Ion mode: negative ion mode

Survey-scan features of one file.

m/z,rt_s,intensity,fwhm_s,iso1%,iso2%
637.108,85,7.1e1,13,-,-
161.985,86,7.6e1,6,-,-
357.993,87,3.3e3,25,-,-
1024.150,87,8.2e2,10,42,36
665.115,87,1.0e2,9,-,-
1077.071,87,5.9e1,6,-,-
703.069,88,1.4e2,9,-,-
815.991,88,7.3e1,8,-,-
718.039,88,1.7e2,9,-,-
666.098,88,6.7e1,7,-,-
306.079,89,2.6e2,7,-,-
457.965,89,7.8e1,11,-,-
666.088,89,7.2e1,4,-,-
667.100,89,5.9e1,7,-,-
254.081,89,5.3e1,8,-,-
272.090,89,9.9e1,8,-,-
540.055,92,2.3e2,5,-,-
456.950,92,1.1e2,22,-,-
1021.143,92,1.9e2,6,34,-
1136.035,95,5.0e1,5,-,-
428.957,96,6.0e1,5,-,-
361.044,96,1.9e2,5,-,-
345.913,96,6.7e1,11,-,-
692.014,97,5.2e1,8,-,-
248.849,98,1.1e2,15,-,-
759.019,98,8.2e1,12,-,-
743.024,98,6.0e1,11,-,-
834.971,98,5.1e1,8,-,-
739.047,98,2.3e2,15,-,-
357.838,99,8.8e1,3,-,-
179.998,99,5.3e1,7,-,-
741.026,99,2.6e2,13,-,-
718.063,99,1.4e2,6,-,-
719.055,99,1.1e2,11,-,-
195.976,99,5.0e1,9,-,-
359.022,100,2.1e3,25,-,-
361.046,100,2.2e2,7,-,-
161.987,100,2.0e2,12,-,-
116.019,100,1.5e2,10,9,-
195.035,100,8.1e1,12,-,-
868.945,100,7.9e1,6,64,-
241.002,100,7.5e1,7,-,-
867.939,100,7.3e1,10,-,-
360.017,100,1.9e3,26,-,-
769.974,100,9.9e2,12,27,26
358.599,100,9.2e2,9,-,-
358.474,100,8.3e2,8,-,-
1130.021,100,6.8e2,10,56,66
358.319,100,1.3e2,5,-,-
1114.057,100,8.9e1,8,61,-
290.989,100,8.2e1,10,-,-
607.914,100,7.4e1,9,-,-
241.006,100,6.1e1,10,-,-
437.988,101,5.4e2,8,16,16
717.063,101,5.1e2,9,32,24
1129.018,101,4.0e2,9,-,-
259.014,101,2.8e2,12,-,-
274.991,101,2.0e2,11,-,-
637.107,101,1.1e2,9,-,-
797.029,101,8.1e1,7,-,-
740.051,101,7.7e1,15,-,-
742.030,101,7.3e1,11,-,-
227.023,101,6.0e1,9,-,-
772.982,101,1.3e2,14,-,-
362.034,101,1.1e2,12,-,-
774.974,101,5.2e1,11,-,-
690.019,102,2.4e2,14,31,25
1100.069,102,8.2e1,11,-,-
797.017,102,7.2e1,9,-,-
527.966,102,5.9e1,7,-,-
850.936,102,5.3e1,9,-,-
1138.030,102,4.9e1,10,-,-
849.929,102,6.0e1,9,-,-
767.989,103,7.8e1,3,-,-
266.893,104,5.1e1,6,-,-
526.953,105,1.6e2,7,-,-
456.946,105,8.3e1,6,-,-
970.186,105,8.3e1,9,34,26
330.121,110,5.6e1,3,-,-
763.217,112,2.5e2,4,-,-
762.031,113,5.8e1,5,-,-
611.139,113,3.1e3,4,27,16
664.060,113,3.8e2,4,-,-
665.063,113,3.3e2,4,35,32
649.107,113,1.5e2,5,-,-
709.115,113,1.3e2,3,-,-
306.078,113,7.8e1,5,-,-
635.109,113,6.8e1,4,-,-
614.156,114,1.0e2,3,31,-
631.185,114,6.4e1,4,-,-
513.149,115,1.2e2,6,-,-
360.027,116,6.1e1,9,-,-
645.196,118,1.3e2,6,-,-
515.163,118,1.2e2,4,-,-
763.217,119,2.1e2,4,40,8
647.206,121,1.4e2,3,34,-
685.186,123,9.3e1,4,26,-
645.191,126,1.4e2,4,33,-
340.130,131,1.1e2,2,-,-
611.144,132,5.3e1,13,-,-
500.142,135,8.4e1,5,28,-
643.120,137,1.1e2,3,-,-
470.965,137,6.7e1,5,-,-
372.032,138,2.0e3,2,-,-
373.048,138,4.7e2,3,-,-
374.042,138,3.4e2,4,18,-
909.164,139,7.6e1,3,-,-
301.093,139,4.9e1,3,-,-
536.113,139,6.7e2,3,27,18
589.026,139,5.6e1,3,-,-
590.036,140,5.1e1,4,-,-
464.073,144,2.8e2,3,-,-
481.058,144,2.8e2,3,-,-
224.055,145,4.2e2,3,-,-
163.040,145,1.2e2,3,-,-
208.061,146,2.2e2,3,-,-
303.074,148,2.9e2,3,-,-
164.071,154,8.8e1,3,-,-
147.046,154,6.5e1,2,-,-
408.029,155,8.8e2,3,-,-
407.036,155,8.0e2,4,-,-
463.050,155,3.4e2,4,-,-
422.027,155,3.8e2,5,18,19
477.029,155,1.6e2,4,-,-
409.039,155,1.4e2,2,-,-
480.046,155,5.2e1,3,-,-
315.074,160,7.4e1,3,-,-
374.059,161,4.3e2,3,13,10
322.096,161,1.3e2,3,16,-
138.057,166,9.3e1,4,-,-
404.004,170,1.3e2,3,-,-
577.006,171,8.6e1,4,-,-
359.098,171,5.9e1,3,-,-
478.081,172,2.4e3,3,-,-
479.092,172,5.4e2,3,-,-
480.086,172,5.0e2,3,19,-
353.103,173,7.0e1,3,-,-
385.114,175,6.1e1,4,-,-
593.166,175,5.7e1,3,-,-
447.119,177,1.2e2,3,-,-
727.195,178,3.4e2,3,33,-
386.064,178,2.1e2,3,-,-
508.102,189,3.2e2,3,29,24
323.128,190,1.4e3,2,-,-
324.140,190,2.8e2,3,-,-
422.051,190,1.3e2,3,-,-
701.196,190,1.2e2,2,-,-
377.055,190,8.5e1,2,-,-
429.988,192,5.7e1,5,-,-
494.080,192,5.1e1,3,-,-
286.069,192,1.2e2,4,-,-
285.061,193,5.5e2,3,-,-
613.183,193,4.9e1,3,-,-
137.020,194,9.9e1,3,-,-
285.022,196,7.8e1,3,-,-
475.150,196,5.2e1,2,-,-
551.183,198,2.3e2,3,35,-
591.024,202,3.4e2,2,-,-
593.026,202,7.0e1,3,-,-
1007.218,202,5.2e1,3,-,-
493.092,203,3.7e3,2,-,-
985.219,203,3.4e2,2,-,-
494.100,203,3.2e3,3,13,-
940.169,203,1.0e3,2,40,34
428.107,203,4.4e2,3,27,12
572.062,203,3.7e2,3,20,24
993.082,203,3.3e2,3,53,38
860.210,203,2.5e2,3,-,-
1441.158,203,1.4e2,3,134,106
1487.205,203,1.3e2,3,-,-
1489.210,203,1.2e2,4,-,-
964.130,203,8.9e1,4,-,-
1091.041,203,7.0e1,3,-,-
642.996,203,6.0e1,3,-,-
815.160,204,7.2e2,3,36,22
895.118,204,5.4e2,3,39,33
450.051,204,3.8e2,4,-,-
527.017,204,3.1e2,3,-,-
463.054,204,1.1e2,4,-,-
927.120,204,1.0e2,4,-,-
290.989,204,9.0e1,3,-,-
545.022,204,7.7e1,4,-,-
241.007,204,5.4e1,2,-,-
447.691,204,9.2e2,3,-,-
948.031,204,4.4e2,3,39,31
447.554,204,4.1e2,3,-,-
479.047,204,3.0e2,4,27,19
388.075,204,2.4e2,3,-,-
917.105,204,1.6e2,3,-,-
446.832,204,1.1e2,3,-,-
259.013,204,1.0e2,4,-,-
1396.096,204,8.9e1,2,-,-
248.848,204,6.7e1,3,-,-
445.041,204,5.6e1,4,-,-
919.084,205,1.6e2,3,-,-
933.078,205,1.0e2,4,-,-
290.983,205,7.8e1,5,-,-
866.166,205,1.9e2,4,-,-
545.972,205,1.5e2,5,-,-
417.096,206,2.0e3,2,-,-
